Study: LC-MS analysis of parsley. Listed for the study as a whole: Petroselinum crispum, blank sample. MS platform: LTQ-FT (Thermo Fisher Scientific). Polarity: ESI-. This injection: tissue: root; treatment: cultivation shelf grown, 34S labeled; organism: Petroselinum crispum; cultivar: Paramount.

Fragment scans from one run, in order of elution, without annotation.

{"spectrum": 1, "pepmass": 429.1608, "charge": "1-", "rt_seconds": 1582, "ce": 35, "ions": [[383.188,100]]}

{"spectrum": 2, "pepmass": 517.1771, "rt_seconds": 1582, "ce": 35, "ions": [[222.977,12],[239.039,6],[298.076,6],[358.308,3],[359.374,7],[384.239,10],[413.346,8],[417.156,7],[421.111,17],[424.175,3],[431.522,5],[450.854,6],[456.664,14],[471.156,100],[471.862,4],[473.538,4],[481.452,4],[497.162,11],[499.083,11]]}

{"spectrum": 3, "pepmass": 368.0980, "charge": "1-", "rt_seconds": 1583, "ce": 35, "ions": [[160.042,6],[161.976,17],[205.986,100]]}

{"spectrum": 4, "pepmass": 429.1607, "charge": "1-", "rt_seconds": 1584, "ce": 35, "ions": [[383.198,100]]}

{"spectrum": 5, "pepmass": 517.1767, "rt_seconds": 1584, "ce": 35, "ions": [[193.090,4],[225.087,5],[239.146,12],[276.180,8],[311.386,8],[349.262,4],[355.220,5],[397.451,10],[417.375,5],[425.040,31],[430.744,6],[433.167,7],[471.220,100],[473.068,14],[499.290,10]]}

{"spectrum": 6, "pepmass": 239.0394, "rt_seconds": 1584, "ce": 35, "ions": [[138.879,100]]}

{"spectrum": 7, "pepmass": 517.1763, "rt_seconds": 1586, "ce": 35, "ions": [[357.217,5],[417.036,6],[471.322,100],[499.052,6]]}

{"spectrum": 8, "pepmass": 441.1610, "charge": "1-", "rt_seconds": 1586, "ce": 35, "ions": [[395.248,100],[397.138,4],[423.153,4]]}

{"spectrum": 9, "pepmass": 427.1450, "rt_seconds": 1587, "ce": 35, "ions": [[157.097,5],[175.023,7],[249.208,15],[251.090,11],[263.290,8],[264.939,5],[279.247,5],[311.218,6],[323.241,4],[327.093,13],[335.153,23],[341.268,4],[342.351,6],[367.297,10],[378.266,7],[381.185,100],[383.078,20],[384.389,5],[391.402,3],[409.150,39]]}

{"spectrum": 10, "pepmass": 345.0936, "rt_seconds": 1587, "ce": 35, "ions": [[213.080,100],[299.114,4]]}

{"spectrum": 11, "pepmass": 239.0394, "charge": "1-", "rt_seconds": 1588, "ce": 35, "ions": [[76.958,3],[138.898,100]]}

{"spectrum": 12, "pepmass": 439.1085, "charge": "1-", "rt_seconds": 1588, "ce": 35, "ions": [[161.122,13],[174.096,26],[174.899,33],[188.959,21],[192.966,14],[211.267,14],[218.930,21],[225.161,23],[237.262,22],[238.233,11],[276.808,34],[309.140,20],[321.066,45],[339.043,36],[346.874,31],[351.066,43],[378.398,16],[392.817,61],[395.063,35],[403.285,87],[408.064,14],[421.060,100]]}

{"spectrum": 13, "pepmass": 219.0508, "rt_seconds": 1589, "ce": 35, "ions": [[92.970,5],[108.122,5],[125.010,7],[128.978,30],[131.088,4],[134.931,3],[139.043,5],[145.153,4],[146.911,22],[148.888,8],[158.071,11],[158.966,9],[172.960,37],[173.890,18],[175.097,66],[176.160,4],[190.054,6],[191.037,13],[201.021,100],[201.986,23]]}

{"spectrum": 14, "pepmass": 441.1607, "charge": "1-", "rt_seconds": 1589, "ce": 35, "ions": [[395.291,100],[397.065,5],[403.173,5],[423.333,5]]}

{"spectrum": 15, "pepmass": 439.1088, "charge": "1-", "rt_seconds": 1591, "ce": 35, "ions": [[174.074,15],[189.014,23],[218.040,14],[218.843,13],[238.041,10],[244.990,13],[257.187,18],[289.331,9],[307.314,9],[308.966,10],[338.973,15],[349.055,14],[351.022,21],[352.071,14],[369.349,9],[376.404,10],[392.459,9],[393.210,42],[394.875,24],[403.310,100],[420.167,14],[421.280,26]]}

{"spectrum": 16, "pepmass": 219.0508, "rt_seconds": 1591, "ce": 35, "ions": [[97.110,8],[125.032,7],[136.035,6],[139.027,16],[146.863,11],[154.832,11],[172.994,15],[175.103,100],[177.069,5],[183.049,14],[185.169,6],[191.091,15],[201.041,49],[203.166,4]]}

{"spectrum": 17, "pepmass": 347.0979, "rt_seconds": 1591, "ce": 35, "ions": [[214.132,4],[301.074,100]]}

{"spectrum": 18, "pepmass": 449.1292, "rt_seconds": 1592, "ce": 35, "ions": [[403.186,100],[404.923,5]]}

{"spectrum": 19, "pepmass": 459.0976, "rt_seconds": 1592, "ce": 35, "ions": [[177.010,6],[209.213,4],[238.991,33],[243.014,4],[277.124,22],[296.962,4],[311.104,8],[335.259,24],[342.150,17],[343.228,19],[359.396,12],[367.201,17],[368.219,25],[369.340,27],[373.311,14],[383.452,19],[397.360,8],[412.970,100],[415.339,20],[423.323,28],[439.142,15],[441.168,37]]}

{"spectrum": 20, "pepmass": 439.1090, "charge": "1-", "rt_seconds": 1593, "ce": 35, "ions": [[138.985,33],[173.925,19],[175.148,75],[189.012,61],[192.820,19],[219.048,41],[225.066,14],[233.102,13],[254.199,14],[277.112,30],[346.810,13],[350.813,39],[359.858,13],[367.442,12],[371.399,14],[393.227,42],[394.428,18],[395.252,17],[397.089,33],[403.321,100],[411.321,21],[421.173,35]]}

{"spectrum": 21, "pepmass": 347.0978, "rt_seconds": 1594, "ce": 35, "ions": [[301.106,100]]}

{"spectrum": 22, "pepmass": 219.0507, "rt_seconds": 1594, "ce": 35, "ions": [[138.941,9],[143.987,5],[144.900,10],[150.956,7],[173.012,31],[173.855,4],[174.999,100],[176.186,10],[181.082,24],[183.153,4],[191.191,8],[191.944,5],[201.093,85],[202.999,11]]}

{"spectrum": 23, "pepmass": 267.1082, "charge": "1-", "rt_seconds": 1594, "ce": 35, "ions": [[130.967,7],[151.013,100],[174.934,3],[179.121,4],[207.080,11],[220.983,52],[222.912,7],[237.071,26],[249.073,7]]}

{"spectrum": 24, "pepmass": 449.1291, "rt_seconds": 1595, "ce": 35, "ions": [[299.221,4],[331.036,4],[349.102,3],[403.240,100],[405.217,8],[430.880,5]]}

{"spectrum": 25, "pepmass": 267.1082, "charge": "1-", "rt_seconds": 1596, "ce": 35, "ions": [[101.090,3],[150.983,100],[161.012,6],[175.080,4],[179.075,5],[193.066,4],[207.030,7],[220.981,62],[222.957,10],[237.226,18],[248.844,10]]}

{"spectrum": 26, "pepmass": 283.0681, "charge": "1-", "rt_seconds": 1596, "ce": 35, "ions": [[150.944,100],[237.007,4]]}

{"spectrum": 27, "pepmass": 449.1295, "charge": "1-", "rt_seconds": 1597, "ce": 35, "ions": [[208.983,3],[403.269,100],[405.064,6],[431.094,5]]}

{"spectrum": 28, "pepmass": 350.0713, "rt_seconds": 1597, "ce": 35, "ions": [[112.989,3],[119.033,6],[125.913,49],[130.849,6],[143.038,15],[160.997,9],[169.905,100],[179.012,30],[257.787,3],[303.060,3],[304.032,4],[332.102,6]]}

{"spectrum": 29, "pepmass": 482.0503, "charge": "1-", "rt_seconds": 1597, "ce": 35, "ions": [[253.173,6],[262.162,5],[306.137,5],[322.237,4],[332.159,5],[350.120,31],[366.217,12],[368.266,8],[376.023,4],[384.194,11],[394.131,67],[397.451,4],[402.059,6],[412.256,31],[420.208,6],[428.087,10],[436.009,10],[437.129,5],[438.346,6],[446.189,18],[463.472,12],[464.195,100]]}

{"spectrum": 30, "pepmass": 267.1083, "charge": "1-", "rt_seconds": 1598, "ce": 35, "ions": [[150.950,100],[175.137,4],[179.073,10],[181.171,4],[206.887,3],[221.026,65],[223.045,18],[237.062,21],[249.058,4]]}

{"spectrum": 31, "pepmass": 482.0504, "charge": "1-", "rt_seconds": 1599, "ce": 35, "ions": [[195.972,5],[253.143,5],[262.077,4],[263.177,4],[322.268,10],[340.153,4],[350.151,23],[356.176,4],[366.236,12],[368.238,8],[376.138,3],[384.119,15],[394.124,74],[402.059,5],[412.179,35],[420.220,6],[428.278,12],[436.161,10],[438.115,5],[446.073,16],[463.232,11],[464.193,100]]}

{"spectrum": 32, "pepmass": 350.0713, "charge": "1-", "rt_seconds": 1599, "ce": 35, "ions": [[112.956,8],[119.028,7],[125.936,51],[128.030,3],[143.048,8],[160.966,7],[169.812,100],[178.966,40],[188.116,4],[304.029,6],[332.286,7]]}

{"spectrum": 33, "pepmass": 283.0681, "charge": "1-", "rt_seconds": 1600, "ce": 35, "ions": [[150.966,100],[236.931,4]]}

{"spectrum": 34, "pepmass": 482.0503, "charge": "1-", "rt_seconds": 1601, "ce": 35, "ions": [[196.009,5],[253.128,4],[305.992,5],[322.289,4],[324.051,5],[340.103,3],[350.218,19],[366.245,10],[368.244,5],[375.973,4],[384.268,8],[394.114,55],[402.229,4],[412.132,26],[420.168,7],[428.110,10],[436.144,7],[438.176,4],[446.103,18],[463.106,6],[464.073,100]]}

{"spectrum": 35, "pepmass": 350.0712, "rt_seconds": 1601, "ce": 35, "ions": [[112.858,4],[118.844,7],[125.906,46],[143.087,9],[160.871,7],[169.844,100],[179.054,26],[187.021,3],[188.136,7],[303.786,7],[332.136,6]]}

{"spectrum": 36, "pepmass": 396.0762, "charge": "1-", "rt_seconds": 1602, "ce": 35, "ions": [[136.101,31],[149.068,10],[165.050,14],[172.090,9],[172.971,21],[216.089,8],[219.834,29],[233.206,11],[237.206,12],[243.062,14],[264.194,12],[268.187,11],[297.953,12],[307.714,30],[309.110,10],[332.341,15],[350.310,30],[351.991,23],[359.057,11],[364.096,39],[378.167,100],[383.291,11]]}

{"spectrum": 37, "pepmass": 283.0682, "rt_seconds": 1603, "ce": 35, "ions": [[150.993,100],[237.026,11]]}

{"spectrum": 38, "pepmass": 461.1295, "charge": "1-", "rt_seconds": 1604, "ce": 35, "ions": [[161.049,3],[285.143,12],[417.290,100],[443.288,20]]}

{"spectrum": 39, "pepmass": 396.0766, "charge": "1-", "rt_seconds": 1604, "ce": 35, "ions": [[152.993,7],[165.157,13],[193.129,10],[233.028,11],[234.159,77],[243.151,15],[244.216,33],[251.044,11],[263.106,8],[270.189,11],[273.093,12],[273.810,6],[293.067,4],[295.778,31],[327.896,13],[331.984,10],[350.034,46],[352.175,40],[366.317,16],[378.020,100],[381.148,24]]}

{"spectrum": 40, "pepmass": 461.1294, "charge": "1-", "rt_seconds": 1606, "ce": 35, "ions": [[161.024,5],[285.071,12],[417.212,100],[443.284,22]]}

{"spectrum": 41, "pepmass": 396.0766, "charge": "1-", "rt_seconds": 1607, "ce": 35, "ions": [[126.112,8],[153.033,10],[211.036,7],[213.109,15],[243.012,8],[263.056,18],[264.246,6],[265.907,6],[278.030,8],[298.224,32],[304.976,5],[306.894,9],[308.038,8],[309.386,6],[325.864,10],[333.251,6],[335.944,13],[350.308,100],[360.404,7],[376.025,6],[377.814,52],[383.156,8]]}

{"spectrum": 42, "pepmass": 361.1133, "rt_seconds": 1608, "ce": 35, "ions": [[112.971,3],[143.110,4],[151.993,4],[178.990,100],[192.822,4],[219.252,4],[224.900,59],[232.037,6],[245.133,12],[255.151,4],[258.192,6],[259.249,18],[263.120,4],[277.095,9],[291.852,10],[297.090,7],[299.368,7],[301.225,8],[314.794,80],[317.013,22],[325.882,6],[342.911,36]]}

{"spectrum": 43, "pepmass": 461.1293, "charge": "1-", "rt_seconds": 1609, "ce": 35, "ions": [[161.054,4],[285.129,15],[417.204,100],[443.338,19]]}

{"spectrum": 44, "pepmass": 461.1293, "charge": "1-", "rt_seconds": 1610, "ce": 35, "ions": [[161.027,5],[285.103,12],[286.142,3],[417.225,100],[418.232,26],[443.204,19],[444.335,5]]}

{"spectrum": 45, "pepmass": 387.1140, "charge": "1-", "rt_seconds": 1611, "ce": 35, "ions": [[341.120,100]]}

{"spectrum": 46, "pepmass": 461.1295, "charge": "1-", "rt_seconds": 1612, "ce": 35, "ions": [[160.995,4],[285.125,12],[417.275,100],[418.246,20],[443.210,20],[444.180,4]]}

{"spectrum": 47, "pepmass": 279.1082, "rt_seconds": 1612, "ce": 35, "ions": [[88.962,66],[100.949,61],[112.944,62],[117.131,9],[118.929,100],[125.010,14],[130.943,22],[143.074,34],[148.812,8],[160.907,12],[178.878,15],[232.944,19],[235.129,3],[251.094,4],[261.148,20],[262.282,6]]}

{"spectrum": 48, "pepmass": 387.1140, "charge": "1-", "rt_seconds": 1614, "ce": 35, "ions": [[341.164,100]]}

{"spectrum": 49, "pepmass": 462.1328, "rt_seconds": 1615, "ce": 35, "ions": [[161.072,4],[285.109,15],[417.197,100],[418.255,31],[443.203,19],[444.278,6]]}

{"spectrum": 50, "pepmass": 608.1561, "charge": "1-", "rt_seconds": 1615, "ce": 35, "ions": [[179.046,8],[210.207,9],[254.142,65],[272.138,100],[335.168,16],[446.059,20],[479.192,38],[563.208,4],[590.224,77]]}

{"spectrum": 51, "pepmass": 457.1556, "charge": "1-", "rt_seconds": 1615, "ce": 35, "ions": [[342.322,7],[411.159,100],[413.139,9]]}

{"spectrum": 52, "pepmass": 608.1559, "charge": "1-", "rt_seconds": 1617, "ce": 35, "ions": [[179.064,12],[210.101,10],[254.000,66],[272.103,100],[335.071,15],[446.179,37],[479.267,47],[590.220,74]]}

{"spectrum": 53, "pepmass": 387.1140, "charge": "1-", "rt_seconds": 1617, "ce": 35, "ions": [[341.136,100]]}

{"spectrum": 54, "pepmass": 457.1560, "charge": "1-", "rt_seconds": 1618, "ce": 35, "ions": [[342.304,5],[369.267,4],[411.115,100],[413.218,5]]}

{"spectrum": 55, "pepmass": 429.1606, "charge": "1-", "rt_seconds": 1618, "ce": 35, "ions": [[383.281,100]]}

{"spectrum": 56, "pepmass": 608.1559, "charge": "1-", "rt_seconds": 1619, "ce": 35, "ions": [[179.064,11],[210.176,12],[254.120,87],[272.189,100],[273.242,4],[335.087,21],[446.179,36],[479.199,39],[589.736,11],[590.343,78]]}

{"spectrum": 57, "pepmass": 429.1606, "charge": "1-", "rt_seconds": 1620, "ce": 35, "ions": [[383.194,100]]}

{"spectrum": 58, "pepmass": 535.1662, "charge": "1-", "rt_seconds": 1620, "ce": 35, "ions": [[166.912,7],[269.166,6],[329.157,100],[451.249,6],[490.848,53],[493.211,8],[519.244,7]]}

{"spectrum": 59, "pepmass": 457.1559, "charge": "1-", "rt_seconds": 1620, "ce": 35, "ions": [[342.312,4],[369.221,5],[411.095,100],[413.210,7]]}

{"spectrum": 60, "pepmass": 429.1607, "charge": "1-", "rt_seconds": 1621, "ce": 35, "ions": [[383.189,100]]}

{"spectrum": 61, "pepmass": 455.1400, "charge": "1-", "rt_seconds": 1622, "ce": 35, "ions": [[175.066,3],[279.038,3],[339.166,18],[383.217,3],[409.109,10],[411.242,100],[437.254,5]]}

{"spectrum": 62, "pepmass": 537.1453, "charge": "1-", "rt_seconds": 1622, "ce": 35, "ions": [[166.986,10],[269.086,5],[329.198,100],[451.167,8],[490.813,45],[493.305,5],[519.027,8]]}

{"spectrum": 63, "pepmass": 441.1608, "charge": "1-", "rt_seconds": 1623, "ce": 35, "ions": [[310.966,4],[395.203,100]]}
